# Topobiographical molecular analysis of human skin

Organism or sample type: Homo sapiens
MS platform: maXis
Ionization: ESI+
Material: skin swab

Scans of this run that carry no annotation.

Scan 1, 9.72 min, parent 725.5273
722.546 100
723.054 94
725.528 88
723.555 78
381.111 20
115.111 17
337.104 14
365.137 12
722.325 11
173.152 10
327.760 10
117.087 9
538.437 8
231.200 7
382.111 6
383.105 6
723.317 6
185.133 6
233.174 6
284.260 6
311.227 5
299.737 5
714.039 5
722.854 5
217.047 5
307.741 5
722.029 5
723.486 5

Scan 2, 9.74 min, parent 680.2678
365.135 100
337.105 48
366.139 24
338.106 14
367.141 5

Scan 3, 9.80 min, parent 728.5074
725.530 100
726.033 77
725.026 67
726.529 20
728.512 19
173.153 8
337.102 8
115.112 7
365.140 6
427.307 5
232.197 4

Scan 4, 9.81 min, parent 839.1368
839.141 100
117.091 25
173.152 25
175.132 22
226.952 18
837.121 16
233.178 14
337.107 11
405.309 11
115.113 10
276.233 10
327.767 10
231.194 10
301.699 10
816.707 10
232.194 10
427.297 10
501.976 10
672.488 10
331.259 9
340.037 9
836.378 9
310.285 9
522.998 9
644.895 9
727.557 9
790.607 9
836.317 9

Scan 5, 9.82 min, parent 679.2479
365.135 100
337.103 44
366.137 20
338.107 14

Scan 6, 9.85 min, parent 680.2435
365.135 100
337.103 41
366.139 28
338.104 11
367.137 5

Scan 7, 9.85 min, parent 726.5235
723.554 100
723.053 95
722.553 51
726.532 48
381.108 38
173.152 37
724.054 34
383.110 27
117.088 19
714.034 16
724.559 15
233.173 15
337.101 15
714.552 14
115.110 13
382.104 12
116.113 12
371.248 11
619.435 11
715.033 11
715.546 10
723.626 10
444.352 9
487.727 9
724.195 9
135.000 9
722.990 9

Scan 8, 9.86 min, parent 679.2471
365.135 100
337.103 57
366.138 18
338.105 12

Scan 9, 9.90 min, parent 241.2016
241.202 100
238.949 8
210.112 7
185.198 7
105.032 6
114.956 6
215.022 6
216.067 6
219.070 6
121.099 6
161.964 6
171.016 6
186.933 6
113.061 5
204.058 5
207.962 5
211.024 5
215.895 5
109.101 5
125.982 5
127.073 5
201.005 5
201.973 5
239.097 4
217.965 4

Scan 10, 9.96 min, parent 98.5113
92.005 100
91.010 93
90.006 87
95.023 73

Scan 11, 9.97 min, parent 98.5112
90.007 100
96.959 56

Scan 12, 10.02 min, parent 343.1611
163.075 100
105.033 53
164.079 13
247.951 5
192.978 4
228.870 4
